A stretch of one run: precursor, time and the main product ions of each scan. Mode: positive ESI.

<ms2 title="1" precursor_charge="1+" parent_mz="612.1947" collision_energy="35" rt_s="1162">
<mz_array>250.1617 268.0890 430.1560 450.0773</mz_array>
<intensity_array>5 19 69 100</intensity_array>
</ms2>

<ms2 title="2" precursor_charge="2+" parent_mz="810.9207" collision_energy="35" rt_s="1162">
<mz_array>308.2667 665.9395 679.8691 680.6130 722.4688 723.1642 727.6122 736.3222 736.9708 788.3195 793.1149 793.9695 801.6882 994.4012 1065.4025 1066.4958 1164.5642 1165.5352 1221.5323 1222.5408</mz_array>
<intensity_array>6 20 52 34 19 9 7 100 90 32 20 4 6 8 13 6 30 15 11 8</intensity_array>
</ms2>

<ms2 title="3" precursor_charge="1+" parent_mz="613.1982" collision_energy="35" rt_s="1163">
<mz_array>250.0845 268.0344 269.1695 430.1295 431.1500 450.0909 451.1805</mz_array>
<intensity_array>4 14 11 32 61 30 100</intensity_array>
</ms2>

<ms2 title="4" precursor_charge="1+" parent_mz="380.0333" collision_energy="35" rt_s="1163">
<mz_array>311.9260</mz_array>
<intensity_array>100</intensity_array>
</ms2>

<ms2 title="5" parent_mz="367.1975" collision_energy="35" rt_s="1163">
<mz_array>116.8611 126.1291 171.1891 177.1789 185.1983 205.1273 221.1867 223.1973 276.8747 279.1660 280.0907 286.2021 304.7932 307.0189 318.8899 321.2535 323.1264 325.9763 331.0267 339.0666 345.4008 346.4091 349.0674 349.7466 351.2181 352.1358 358.2400 358.8531</mz_array>
<intensity_array>8 96 17 8 7 14 16 7 28 21 8 21 11 31 23 82 32 18 9 16 7 17 100 17 24 11 39 22</intensity_array>
</ms2>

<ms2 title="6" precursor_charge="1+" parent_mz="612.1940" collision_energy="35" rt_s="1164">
<mz_array>250.1462 268.0475 430.1334 450.1083</mz_array>
<intensity_array>5 19 65 100</intensity_array>
</ms2>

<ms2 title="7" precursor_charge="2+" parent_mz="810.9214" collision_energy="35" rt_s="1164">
<mz_array>665.7897 666.5179 680.0075 680.9783 722.5516 736.5289 737.3824 788.0168 793.2564 994.3323 1065.4438 1066.4856 1164.4639 1165.4896 1221.4600 1222.5305</mz_array>
<intensity_array>7 7 45 5 12 100 12 17 7 4 8 5 16 8 8 4</intensity_array>
</ms2>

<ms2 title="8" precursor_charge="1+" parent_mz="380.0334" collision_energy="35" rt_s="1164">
<mz_array>311.9644</mz_array>
<intensity_array>100</intensity_array>
</ms2>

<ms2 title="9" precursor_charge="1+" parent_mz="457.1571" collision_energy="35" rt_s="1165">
<mz_array>204.0723 206.1066 243.0006 244.0882 268.1494 279.0509 281.2042 295.1130 304.3649 326.3924 341.2368 351.3256 354.2211 365.3658 368.2933 370.1097 374.9130 397.0583 398.9255 403.8232 409.0746 410.2762 413.3540 426.9951 428.3717 429.2492 430.4803 439.2541</mz_array>
<intensity_array>12 12 17 23 16 11 100 25 7 8 14 10 16 11 8 15 12 29 16 10 25 15 10 87 20 21 16 79</intensity_array>
</ms2>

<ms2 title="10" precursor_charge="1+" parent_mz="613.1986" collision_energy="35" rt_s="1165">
<mz_array>250.0531 268.0587 269.1941 430.1407 431.1899 448.1790 450.0530 451.1945</mz_array>
<intensity_array>4 14 13 30 54 9 30 100</intensity_array>
</ms2>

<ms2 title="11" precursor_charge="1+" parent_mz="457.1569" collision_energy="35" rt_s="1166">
<mz_array>207.2265 213.1756 219.9062 242.1714 273.0246 281.1904 295.0220 324.9082 331.1564 344.0645 354.2810 360.7624 374.7529 377.4114 379.3632 381.1098 387.0112 391.9263 413.3163 421.0072 421.9904 425.1371 427.3503 429.1191 430.0569 439.2658 440.2295 448.1666</mz_array>
<intensity_array>18 20 18 23 17 100 37 15 24 29 36 21 40 20 17 14 27 22 38 40 28 15 24 36 43 91 30 66</intensity_array>
</ms2>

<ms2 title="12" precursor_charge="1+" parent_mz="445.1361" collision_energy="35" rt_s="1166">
<mz_array>144.9291 177.1703 195.0827 218.1173 264.9191 269.0476 285.0381 299.1762 311.1736 313.9769 323.2979 330.0178 335.4149 343.3607 351.9933 353.1037 357.2991 362.2760 380.8907 391.9684 409.3016 415.3858 417.0410 426.9677 428.3170 429.0643 430.8839 435.4447</mz_array>
<intensity_array>17 100 20 15 7 30 7 10 9 8 17 32 19 7 8 23 13 27 31 8 10 11 16 73 37 23 15 11</intensity_array>
</ms2>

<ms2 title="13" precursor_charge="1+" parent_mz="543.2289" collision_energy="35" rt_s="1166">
<mz_array>290.1274 308.1148 499.1868 500.2414 525.2420 526.2578</mz_array>
<intensity_array>5 15 9 13 100 17</intensity_array>
</ms2>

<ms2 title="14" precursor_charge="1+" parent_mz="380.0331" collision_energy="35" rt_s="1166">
<mz_array>311.9444</mz_array>
<intensity_array>100</intensity_array>
</ms2>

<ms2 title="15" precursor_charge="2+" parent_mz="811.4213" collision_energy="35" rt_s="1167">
<mz_array>666.2341 680.3017 681.0562 722.9811 728.6592 736.9310 788.3181 789.0609 793.7170 1066.4312 1164.4443 1165.5052 1166.5840 1222.6187</mz_array>
<intensity_array>13 43 11 11 5 100 13 7 8 6 6 17 5 7</intensity_array>
</ms2>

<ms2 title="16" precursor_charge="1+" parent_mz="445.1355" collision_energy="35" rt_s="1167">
<mz_array>135.1451 177.1228 178.9811 184.9396 235.9429 268.9056 282.3222 282.9829 298.0524 299.2014 301.2564 313.9787 325.3957 339.8098 351.2916 352.9619 358.8570 364.6819 399.4287 400.8181 409.2601 412.1745 413.9348 415.0686 427.0508 428.1866 431.3868 436.4898</mz_array>
<intensity_array>8 100 7 7 10 37 7 10 15 9 7 18 22 7 15 55 8 11 11 14 40 7 12 8 96 15 8 7</intensity_array>
</ms2>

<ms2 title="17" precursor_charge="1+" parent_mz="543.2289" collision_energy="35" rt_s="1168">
<mz_array>290.1487 308.1412 499.2537 500.2737 525.2684 526.2853</mz_array>
<intensity_array>4 13 9 15 100 18</intensity_array>
</ms2>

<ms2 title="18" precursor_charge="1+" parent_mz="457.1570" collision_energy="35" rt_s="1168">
<mz_array>136.1691 207.1963 275.2863 277.3271 280.2294 281.2235 295.2408 329.0208 336.8525 349.2108 363.1755 368.2670 369.1693 375.6826 391.2344 396.2108 399.7088 401.1146 409.1555 411.2488 413.2314 421.3737 425.2173 426.9100 439.3177 440.2552 442.2691 448.7632</mz_array>
<intensity_array>6 10 6 12 16 92 7 20 5 5 5 5 14 43 5 6 24 7 6 6 38 26 6 61 100 15 18 22</intensity_array>
</ms2>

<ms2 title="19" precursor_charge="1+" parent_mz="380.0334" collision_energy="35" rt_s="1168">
<mz_array>311.9620</mz_array>
<intensity_array>100</intensity_array>
</ms2>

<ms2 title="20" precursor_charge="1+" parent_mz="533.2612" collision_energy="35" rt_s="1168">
<mz_array>209.1475 370.2702 371.1820 500.2300 514.0842 515.1467</mz_array>
<intensity_array>75 38 100 5 4 7</intensity_array>
</ms2>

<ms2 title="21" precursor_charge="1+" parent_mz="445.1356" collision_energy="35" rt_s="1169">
<mz_array>177.0943 179.0025 236.2378 241.2283 251.0695 265.2191 268.8904 271.2796 297.2345 313.6953 315.0439 323.3977 332.2301 334.8994 353.0965 356.7233 359.1450 389.8029 400.3492 417.2895 427.2690 428.0408 435.9864 436.9083</mz_array>
<intensity_array>100 5 5 5 7 14 22 9 9 13 11 11 4 5 85 8 12 18 10 19 49 4 12 11</intensity_array>
</ms2>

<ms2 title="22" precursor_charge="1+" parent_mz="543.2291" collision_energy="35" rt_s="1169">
<mz_array>290.1388 308.1002 499.3400 500.2493 525.2269 526.2474</mz_array>
<intensity_array>5 15 12 13 100 21</intensity_array>
</ms2>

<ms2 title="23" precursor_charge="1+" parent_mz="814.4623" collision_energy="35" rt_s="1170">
<mz_array>574.3827 592.4196 754.3647</mz_array>
<intensity_array>8 8 100</intensity_array>
</ms2>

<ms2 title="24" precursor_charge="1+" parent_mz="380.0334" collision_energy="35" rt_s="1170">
<mz_array>311.8966</mz_array>
<intensity_array>100</intensity_array>
</ms2>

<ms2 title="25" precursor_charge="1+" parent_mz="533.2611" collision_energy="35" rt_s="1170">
<mz_array>190.9441 209.2667 322.8268 325.1120 340.3929 341.2897 350.7374 359.1230 370.3747 371.1104 374.7154 437.2987 446.3853 466.5016 480.2424 483.3978 485.2504 487.3524 497.5435 501.2278 502.4666 505.2520 508.3702 515.1400 516.3859 517.8318 523.7639 524.4250</mz_array>
<intensity_array>6 22 6 7 14 32 5 7 34 100 7 8 8 11 8 5 5 10 8 47 4 6 6 33 12 4 8 6</intensity_array>
</ms2>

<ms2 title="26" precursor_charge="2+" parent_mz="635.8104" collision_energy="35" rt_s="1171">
<mz_array>221.0326 254.3888 370.2158 386.0681 394.4670 397.1838 415.3715 435.0457 437.8339 473.2515 474.3530 482.2708 499.2069 548.0445 554.8532 564.2390 575.4438 576.2865 580.2404 591.2914 592.2790 603.1972 604.0698 617.2358 618.3288 619.2855 780.8320 853.5728</mz_array>
<intensity_array>47 16 35 19 18 25 45 14 14 51 53 17 25 51 22 26 60 14 14 27 18 38 39 100 49 31 19 25</intensity_array>
</ms2>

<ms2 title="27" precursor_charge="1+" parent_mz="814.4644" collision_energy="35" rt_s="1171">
<mz_array>574.4601 592.4440 754.3911</mz_array>
<intensity_array>10 7 100</intensity_array>
</ms2>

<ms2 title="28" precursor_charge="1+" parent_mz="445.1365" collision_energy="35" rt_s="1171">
<mz_array>145.0555 177.1968 203.1857 214.9244 223.1572 236.9911 265.2800 269.1761 315.8369 317.2984 328.8569 335.1786 341.2266 347.2531 352.9339 359.0009 366.8062 371.2401 383.3814 389.4650 408.7570 410.4137 412.8453 417.0645 426.0117 427.0239 428.9898 437.4321</mz_array>
<intensity_array>11 49 5 9 16 14 10 24 10 23 12 26 46 6 69 5 6 22 12 7 5 8 7 14 14 100 19 9</intensity_array>
</ms2>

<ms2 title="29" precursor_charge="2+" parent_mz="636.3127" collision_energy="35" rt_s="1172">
<mz_array>221.0789 221.8035 342.2911 388.0290 398.1603 406.4198 415.4082 424.1936 438.2044 474.1730 475.5248 489.0987 527.4636 540.3616 545.1530 548.2173 555.3461 573.4313 575.5727 576.4031 582.1965 588.6751 604.3666 605.4535 614.7935 617.4576 618.2258 619.5468</mz_array>
<intensity_array>16 10 12 32 10 13 12 15 17 26 11 24 12 19 9 27 10 18 14 48 21 10 33 16 11 22 100 11</intensity_array>
</ms2>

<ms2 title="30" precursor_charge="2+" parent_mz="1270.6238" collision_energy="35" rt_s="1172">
<mz_array>1030.4469 1048.5348 1210.4601 1252.5214</mz_array>
<intensity_array>6 10 100 4</intensity_array>
</ms2>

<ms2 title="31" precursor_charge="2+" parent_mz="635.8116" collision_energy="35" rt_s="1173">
<mz_array>221.2004 368.2667 370.1615 388.3768 395.3324 397.2681 398.3472 413.3721 423.2302 438.0274 443.1591 455.6780 473.1026 474.0131 546.1190 564.4779 574.5126 575.4763 576.4175 588.5433 589.7637 603.2117 604.4446 617.4185 618.4315 619.4484 624.5285 871.1649</mz_array>
<intensity_array>55 17 27 19 23 34 21 17 16 19 23 17 46 24 30 17 35 86 40 22 15 24 23 100 79 16 25 21</intensity_array>
</ms2>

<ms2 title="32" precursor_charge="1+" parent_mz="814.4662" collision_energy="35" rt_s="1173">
<mz_array>574.4385 592.5159 754.3591</mz_array>
<intensity_array>8 6 100</intensity_array>
</ms2>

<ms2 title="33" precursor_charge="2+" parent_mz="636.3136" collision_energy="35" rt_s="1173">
<mz_array>213.0562 222.1600 276.0228 370.0736 388.2789 396.9890 424.2932 474.2565 476.8057 489.2729 502.4673 521.3503 530.8494 540.1130 546.3019 548.0495 564.1196 575.5054 576.3000 582.1677 586.6088 599.6194 600.3027 604.1819 605.6644 618.1179 622.3871 626.8653</mz_array>
<intensity_array>8 12 9 84 32 10 14 20 9 10 7 10 12 7 12 9 9 15 18 13 7 7 22 16 7 100 8 8</intensity_array>
</ms2>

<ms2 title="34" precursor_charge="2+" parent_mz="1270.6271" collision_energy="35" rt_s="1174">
<mz_array>592.4594 1030.3893 1048.5294 1210.4323</mz_array>
<intensity_array>4 6 8 100</intensity_array>
</ms2>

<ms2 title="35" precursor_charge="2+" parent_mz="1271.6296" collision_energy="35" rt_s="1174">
<mz_array>592.4547 1031.4974 1048.5471 1049.5806 1210.4846 1211.4636</mz_array>
<intensity_array>4 6 4 7 46 100</intensity_array>
</ms2>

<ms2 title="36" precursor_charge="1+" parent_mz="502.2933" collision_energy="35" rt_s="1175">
<mz_array>179.1579 236.1772 250.1904 484.4064 485.3316</mz_array>
<intensity_array>7 100 7 11 20</intensity_array>
</ms2>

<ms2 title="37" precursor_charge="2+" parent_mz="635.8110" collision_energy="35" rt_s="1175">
<mz_array>217.1636 221.1356 222.1376 276.2334 368.3457 369.3264 370.2437 387.3792 388.2315 397.3799 415.2067 423.2986 424.3458 473.2695 474.3433 475.3326 536.4097 554.2960 560.5200 575.3225 578.8713 600.2913 603.5633 615.8965 617.3653 618.1526 619.1753 626.3045</mz_array>
<intensity_array>9 17 7 10 7 7 30 9 29 13 14 8 9 11 14 7 10 16 9 12 16 9 7 7 67 100 8 15</intensity_array>
</ms2>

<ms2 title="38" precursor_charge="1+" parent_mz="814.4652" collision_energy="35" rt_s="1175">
<mz_array>574.4733 592.3588 634.3835 754.4205</mz_array>
<intensity_array>9 7 4 100</intensity_array>
</ms2>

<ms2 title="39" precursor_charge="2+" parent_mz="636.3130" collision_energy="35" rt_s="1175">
<mz_array>213.2012 217.2869 276.1371 281.2478 289.2338 334.2150 370.1760 388.1930 473.7336 489.1246 582.1449 600.2065 618.2081 619.5833 817.0053</mz_array>
<intensity_array>4 5 23 5 5 5 75 34 6 7 8 24 100 5 4</intensity_array>
</ms2>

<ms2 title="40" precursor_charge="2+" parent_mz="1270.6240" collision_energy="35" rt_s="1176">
<mz_array>592.4153 1030.5427 1048.4081 1210.3958</mz_array>
<intensity_array>4 6 9 100</intensity_array>
</ms2>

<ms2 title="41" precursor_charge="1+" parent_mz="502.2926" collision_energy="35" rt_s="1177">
<mz_array>179.0733 236.1222 250.1864 307.3014 484.3287 485.2635</mz_array>
<intensity_array>6 100 6 4 9 22</intensity_array>
</ms2>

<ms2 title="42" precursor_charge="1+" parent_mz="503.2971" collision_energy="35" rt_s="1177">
<mz_array>179.0027 236.1063 237.2251 250.1221 251.2063 485.3459 486.3810</mz_array>
<intensity_array>7 100 87 9 5 17 40</intensity_array>
</ms2>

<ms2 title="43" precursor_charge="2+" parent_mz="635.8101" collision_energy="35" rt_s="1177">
<mz_array>217.0093 219.3865 248.1593 276.1664 369.9936 388.0551 395.2332 397.2759 398.4138 415.4781 423.4787 469.9733 473.1628 474.1001 506.1398 539.3433 551.1867 554.4124 582.0688 591.3792 599.2484 600.2170 603.2604 617.3137 618.1395 622.6504 626.6661</mz_array>
<intensity_array>7 4 6 14 53 32 5 8 7 7 8 4 9 10 7 4 6 6 12 9 5 12 5 31 100 6 6</intensity_array>
</ms2>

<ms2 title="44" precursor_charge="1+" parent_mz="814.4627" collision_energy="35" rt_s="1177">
<mz_array>574.3904 592.4527 754.4007</mz_array>
<intensity_array>8 7 100</intensity_array>
</ms2>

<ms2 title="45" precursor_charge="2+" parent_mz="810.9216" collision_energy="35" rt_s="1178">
<mz_array>666.0118 680.0473 681.0032 722.6091 727.7281 736.5490 737.3972 788.0687 793.0817 1065.4983 1164.5176 1165.5520 1221.4496</mz_array>
<intensity_array>13 55 5 12 5 100 11 20 7 7 16 9 8</intensity_array>
</ms2>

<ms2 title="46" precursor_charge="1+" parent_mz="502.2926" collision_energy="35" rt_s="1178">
<mz_array>179.0838 236.1259 250.2363 307.2290 484.3277 485.2822</mz_array>
<intensity_array>6 100 6 5 9 24</intensity_array>
</ms2>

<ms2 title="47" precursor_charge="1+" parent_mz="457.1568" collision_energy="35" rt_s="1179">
<mz_array>144.8806 170.1120 223.1462 239.0524 258.7267 264.8304 267.1160 269.1288 289.8946 294.9305 299.9759 305.1496 325.1508 331.1617 355.0722 361.2509 393.2836 395.3811 396.1543 404.6906 413.3598 421.2222 422.3282 425.2489 429.0791 429.8328 439.1313 448.1242</mz_array>
<intensity_array>8 6 16 7 13 14 10 12 10 35 7 15 24 6 20 13 8 14 19 14 26 31 22 48 16 10 100 12</intensity_array>
</ms2>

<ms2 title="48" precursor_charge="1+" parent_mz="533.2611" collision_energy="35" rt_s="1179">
<mz_array>191.0812 209.1588 268.1866 280.2158 323.1905 340.1885 341.0789 352.3002 353.2278 370.2635 371.0760 394.1587 429.8584 437.1788 444.0093 452.4924 459.4747 466.3876 469.6849 480.3856 485.5845 497.1392 500.4268 501.4951 514.1713 515.2507 519.8297 524.0956</mz_array>
<intensity_array>19 69 7 7 14 10 100 16 13 35 89 7 9 17 7 7 7 16 6 5 5 6 6 16 10 44 6 7</intensity_array>
</ms2>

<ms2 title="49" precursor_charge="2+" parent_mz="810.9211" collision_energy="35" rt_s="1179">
<mz_array>456.1990 538.2281 665.7884 666.4766 679.8121 680.4929 722.3837 723.1087 727.5162 736.2714 737.0775 788.0350 793.2899 994.3742 995.3403 1065.4554 1066.4595 1164.4949 1165.5378 1221.4890 1222.4932</mz_array>
<intensity_array>5 4 12 12 45 50 21 11 11 100 94 31 21 5 5 18 7 30 15 14 6</intensity_array>
</ms2>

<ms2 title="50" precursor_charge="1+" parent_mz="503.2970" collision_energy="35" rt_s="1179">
<mz_array>179.1058 180.2276 236.1534 237.1462 250.2314 251.2413 308.2860 485.2900 486.3261</mz_array>
<intensity_array>8 4 100 90 7 6 5 18 43</intensity_array>
</ms2>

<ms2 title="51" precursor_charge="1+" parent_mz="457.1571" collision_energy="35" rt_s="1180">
<mz_array>207.0660 258.9678 270.9364 277.2360 282.9989 288.8811 294.9614 306.8986 324.7518 326.8695 337.2689 370.1778 372.3527 381.1335 383.0955 386.2601 399.2670 401.1127 407.4410 413.2108 415.3133 421.1729 425.2662 429.2114 433.9010 439.2621 440.2293 448.1767</mz_array>
<intensity_array>8 9 7 8 6 7 17 11 46 32 20 18 13 11 19 7 7 9 7 14 8 14 61 16 11 100 10 30</intensity_array>
</ms2>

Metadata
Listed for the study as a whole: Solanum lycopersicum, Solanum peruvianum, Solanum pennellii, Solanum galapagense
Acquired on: LTQ-FT (Thermo Fisher Scientific)
Run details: cultivar: LA1777; tissue: fruit; organism: Solanum habrochaites
Title: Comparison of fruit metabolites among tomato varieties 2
